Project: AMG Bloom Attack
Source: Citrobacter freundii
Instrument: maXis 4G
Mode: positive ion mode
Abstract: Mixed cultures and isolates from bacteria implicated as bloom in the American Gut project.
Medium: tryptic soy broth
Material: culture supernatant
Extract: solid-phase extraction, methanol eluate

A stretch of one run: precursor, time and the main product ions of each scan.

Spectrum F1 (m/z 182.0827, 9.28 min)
182.0823	100
166.1059	6
165.0741	9
164.0730	26
153.1400	7
141.0817	7
140.0664	13
139.0896	6
138.0758	5
137.0815	6
124.0469	5
109.0888	5
99.0553	12
97.0728	7
84.0399	4

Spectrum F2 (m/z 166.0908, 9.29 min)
150.1067	11
147.0931	4
139.1275	6
125.0814	11
124.0861	47
124.0576	6
122.0836	5
120.0812	100
109.0784	9
103.0511	5
95.0629	10
93.0681	7
91.0554	8
81.0630	10

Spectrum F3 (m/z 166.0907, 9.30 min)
166.0913	36
150.1042	3
149.0801	7
139.1292	3
139.0901	3
137.0979	5
133.0784	5
131.0550	4
125.0909	5
125.0700	9
124.0876	39
120.0802	100
108.0705	2
108.0544	3
107.0534	3
103.0539	3
95.0987	6
93.0637	5
85.0491	4
80.0499	3

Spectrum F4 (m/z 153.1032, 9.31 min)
153.1034	100
136.0872	12
135.0893	24
124.0899	20
122.0814	7
120.0584	16
119.0621	10
110.0367	14
109.0780	14
107.0695	12

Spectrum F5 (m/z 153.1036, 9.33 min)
153.1032	100
136.0962	14
135.0936	7
135.0604	13
134.0563	5
125.0902	6
113.0842	12
112.0751	9
111.0568	10
110.0624	8
109.0750	10
109.0545	10
107.0514	9
84.0571	12
80.0492	12

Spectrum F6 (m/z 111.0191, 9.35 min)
109.0177	13
107.0127	7
106.0153	100
105.0134	8
98.0081	14
97.0086	39
89.0011	22
88.0041	27

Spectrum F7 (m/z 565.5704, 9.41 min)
565.5703	95
495.0173	4
422.2220	3
331.1710	3
328.3464	9
327.3378	53
311.3154	23
310.3156	77
309.3301	21
300.3127	15
300.2862	7
299.9850	3
299.3111	35
284.9996	3
283.2833	25
282.2812	100
281.2950	20
251.1391	2
201.1720	2
158.9660	2
125.0807	3
118.9562	2
118.0637	3
83.0846	2

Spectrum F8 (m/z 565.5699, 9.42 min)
565.5725	83
563.1121	2
548.5685	2
547.5635	3
529.7103	2
443.3165	2
427.4761	3
328.3387	9
327.3398	54
325.3705	2
312.3257	4
311.3187	14
310.3135	87
309.7843	2
309.3310	26
301.2883	2
300.3079	3
299.8279	2
299.3079	60
298.3537	2
283.2854	17
282.2812	100
281.2986	17
226.9492	3
209.0860	3
133.1020	3
126.0913	3

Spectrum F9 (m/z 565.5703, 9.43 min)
565.5718	85
482.2761	3
482.2239	2
382.1067	2
328.3423	20
327.3401	61
311.3173	26
310.3120	100
309.3289	27
301.3166	2
300.3095	13
299.3066	58
284.2937	3
283.2826	20
282.2820	87
281.2981	33

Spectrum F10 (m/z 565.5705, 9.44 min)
565.5718	91
548.5652	2
547.5526	4
328.3424	15
327.3393	35
312.3157	2
311.3163	18
310.3137	92
309.3315	23
300.3079	8
299.3083	62
299.2443	3
283.2850	16
282.2817	100
281.2965	40
195.0694	3
158.9664	2

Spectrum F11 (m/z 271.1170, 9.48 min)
271.1188	100
269.1349	10
230.1385	10
228.2347	7
212.1529	14
211.1390	11
184.1067	10
156.9878	14
124.0870	10

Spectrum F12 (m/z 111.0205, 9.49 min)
107.0138	21
106.0141	57
100.0094	12
98.0044	15
97.0096	100
88.0029	25
82.9340	11

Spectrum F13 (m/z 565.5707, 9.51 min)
565.5706	100
547.5557	4
328.3432	10
327.3389	47
312.3200	2
311.3152	19
310.3133	93
309.3289	30
300.3117	10
299.3087	52
283.2844	14
282.2811	86
281.2969	24

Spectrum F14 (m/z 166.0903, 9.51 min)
150.0619	10
145.0773	9
137.1081	22
135.0898	15
134.0833	11
125.0745	24
124.0870	94
122.0716	11
121.0806	9
120.0806	100
110.0687	8
95.0843	17
95.0578	8

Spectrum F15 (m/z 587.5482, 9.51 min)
587.5532	100
585.5179	2
585.4446	1
579.5197	1
521.2742	1
518.0585	1
515.7741	1
510.3170	1
500.7780	1
460.3938	1
425.7812	1
416.1946	1
371.0250	1
316.9180	2
310.3137	1
280.2835	1
238.1193	1
167.0332	1
148.9642	1
143.9682	2
132.9985	1
115.0908	2
101.0741	1
90.9770	1
89.0604	1

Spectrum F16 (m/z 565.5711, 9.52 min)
565.5717	86
328.3442	9
327.3402	46
312.3158	3
311.3149	21
310.3123	95
309.3282	27
300.3112	9
299.3081	43
283.2851	19
282.2818	100
281.2958	23

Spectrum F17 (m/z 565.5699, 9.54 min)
565.5714	100
547.5573	3
329.3472	3
328.3409	10
327.3406	52
312.3182	2
311.3160	19
310.3132	93
309.3284	29
300.3098	13
299.3077	61
283.2836	15
282.2813	92
281.2977	33

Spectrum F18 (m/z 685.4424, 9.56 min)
685.4395	100
670.5382	1
669.4625	1
665.4545	1
628.6140	1
609.2969	1
604.2794	1
555.3157	1
553.3373	1
496.2758	1
450.0975	1
294.1581	1
193.0896	1
117.0902	1

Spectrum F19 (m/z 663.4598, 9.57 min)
663.4592	100
661.4695	7
608.3967	37
607.4012	72
598.0827	6
554.3467	6
552.3450	13
551.4060	6
551.3395	55
497.2817	7
496.2790	25
495.2670	60
495.2289	8
443.2188	6
442.2069	6
440.8589	5
440.2045	14
439.2092	87
384.1443	18
383.1439	51
383.0439	9
328.7750	14
328.0779	10
327.0803	66
307.1177	10
295.0292	6
268.0714	6
267.0771	8
254.0519	6
251.0469	31
229.1657	5
215.0194	5
156.0107	6
148.1218	6
147.1174	10
115.0528	8

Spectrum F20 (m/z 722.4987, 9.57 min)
719.9994	4
687.4402	4
686.4385	12
685.4414	100
668.3099	4
665.4800	14
664.4591	43
663.4570	88
608.4000	14
608.3418	4
608.2855	5
607.3940	15
607.3431	4
552.3552	4
551.3754	10
551.3378	22
496.2706	17
496.2350	5
495.2693	41
440.2793	5
440.2156	16
439.2068	36
439.0624	4
383.1439	12
363.1723	4
330.1028	5
328.0839	4
327.0876	18
307.1427	4
278.2014	5
275.8505	4
251.0359	4
190.8992	4
152.0548	3
134.9942	4
86.0996	5

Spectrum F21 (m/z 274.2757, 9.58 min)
274.2762	100
272.2568	7
272.1467	5
259.1421	5
212.2381	7
197.1315	8
148.1000	8
135.1644	4
112.0768	8

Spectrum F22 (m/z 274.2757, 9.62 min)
274.2763	100
272.1498	8
259.1330	7
208.1113	11
163.0722	6
148.0760	8
122.0856	8
102.0913	8
86.1025	8

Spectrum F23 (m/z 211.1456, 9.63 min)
211.1450	100
209.1415	2
193.1973	3
185.0722	2
184.1521	2
183.1408	4
183.0606	3
170.1818	4
169.0956	3
168.1138	3
168.0737	3
156.1599	4
151.0387	3
149.1054	3
142.9871	3
138.1248	4
121.1028	2
114.0926	6
109.0910	3
99.0660	3
89.0407	3
86.0952	9
83.0780	2
83.0486	3

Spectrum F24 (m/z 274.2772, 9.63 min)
274.2777	100
256.2717	9
248.1113	7
204.0695	8
203.0851	11
184.0831	6
178.0669	10
89.0793	13

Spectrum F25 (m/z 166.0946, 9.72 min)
149.1036	5
149.0606	7
148.0879	11
147.1085	7
147.0902	5
140.1214	6
139.1222	15
135.0917	7
134.0831	9
131.0464	11
125.0814	9
124.0858	46
121.0739	3
120.0820	100
95.0586	7
84.0422	8
83.0612	11

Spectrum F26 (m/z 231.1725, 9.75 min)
220.0984	6
213.1081	8
212.1643	5
191.1313	5
190.9055	8
185.1649	9
176.0966	6
168.0605	13
148.0833	9
131.0583	9
122.0639	8
86.0967	100
83.0487	4

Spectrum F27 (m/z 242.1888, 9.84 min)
242.1869	100
226.1639	15
225.1648	22
223.2152	7
223.0874	7
210.9212	6
210.0897	4
192.0237	4
184.1511	10
183.1004	9
182.0882	7
165.1261	10
157.0667	8
133.9728	4
95.0801	11
84.0791	22
80.9499	8

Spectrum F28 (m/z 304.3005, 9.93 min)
304.3046	100
302.3028	3
302.1746	6
221.0244	6
212.2399	36
210.1111	6
184.8914	11
178.1158	6
120.0813	6
91.0535	30

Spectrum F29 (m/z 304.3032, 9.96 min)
304.3020	100
302.3075	25
212.2402	21
205.0551	5
184.8949	4
177.1482	3
170.0612	4
162.9999	6
135.0959	5
91.0534	16
80.9489	7

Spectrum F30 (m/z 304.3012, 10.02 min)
304.3037	100
302.6727	5
302.3556	5
302.3040	15
299.2173	5
297.8898	6
286.8103	7
258.8737	5
245.1274	6
237.0391	4
235.9417	5
231.1844	6
222.8667	7
213.2438	6
212.2689	5
212.2381	10
206.9810	3
197.1035	5
176.0035	3
171.9467	6
170.0631	5
136.0750	6
126.9625	4
92.0591	6
91.0519	22
90.9770	7

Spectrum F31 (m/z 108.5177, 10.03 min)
107.0173	26
106.0162	70
105.0140	7
104.0166	5
100.0145	15
98.9495	4
98.0117	19
97.0099	100
96.0109	46
95.9472	6
95.0312	7
95.0122	13
94.9508	5
94.0115	8
92.9474	4
89.0027	7
88.0029	25
87.0036	71
78.9981	18
77.9980	7
75.9381	3

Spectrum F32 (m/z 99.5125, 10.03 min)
98.0072	11
97.0095	100
89.0029	10
88.0037	51
87.0041	3
78.9986	6
74.9372	3

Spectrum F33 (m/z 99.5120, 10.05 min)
98.0077	26
97.0089	100
96.0075	16
92.9491	2
90.9462	6
88.9989	6
88.0040	52
87.0034	30
79.0156	2
78.9981	5
78.0018	3
74.9387	3

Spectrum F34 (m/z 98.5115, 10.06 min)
97.0088	42
96.0091	86
95.0092	3
90.9460	4
88.0224	3
88.0039	11
87.0032	100
86.0047	3
78.0003	6

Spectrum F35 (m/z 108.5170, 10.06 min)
106.0146	2
105.0135	9
96.0086	89
95.0116	9
87.0034	100
86.0056	9
77.9978	9

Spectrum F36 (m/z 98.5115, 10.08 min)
97.0086	11
96.0086	100
95.0106	4
90.9471	3
88.0036	5
87.0033	91
86.0067	5
77.9956	5

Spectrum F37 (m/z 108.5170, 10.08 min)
105.0141	11
99.9479	2
98.0120	3
96.0086	71
95.0112	5
87.0034	100
86.0059	8
77.9979	5

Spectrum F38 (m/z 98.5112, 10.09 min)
97.0088	8
96.0086	97
95.0109	4
90.9458	5
87.0034	100
86.0062	5
77.9978	8

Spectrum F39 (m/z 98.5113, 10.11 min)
97.0095	8
96.0083	92
90.9465	5
88.0040	4
87.0036	100
86.0066	3
77.9969	6

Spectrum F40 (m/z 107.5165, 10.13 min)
105.0097	9
104.0186	7
102.0165	7
98.0132	7
97.9533	4
96.0084	29
95.0096	73
93.0194	50
88.9321	13
87.0037	20
86.0059	100
76.9993	26
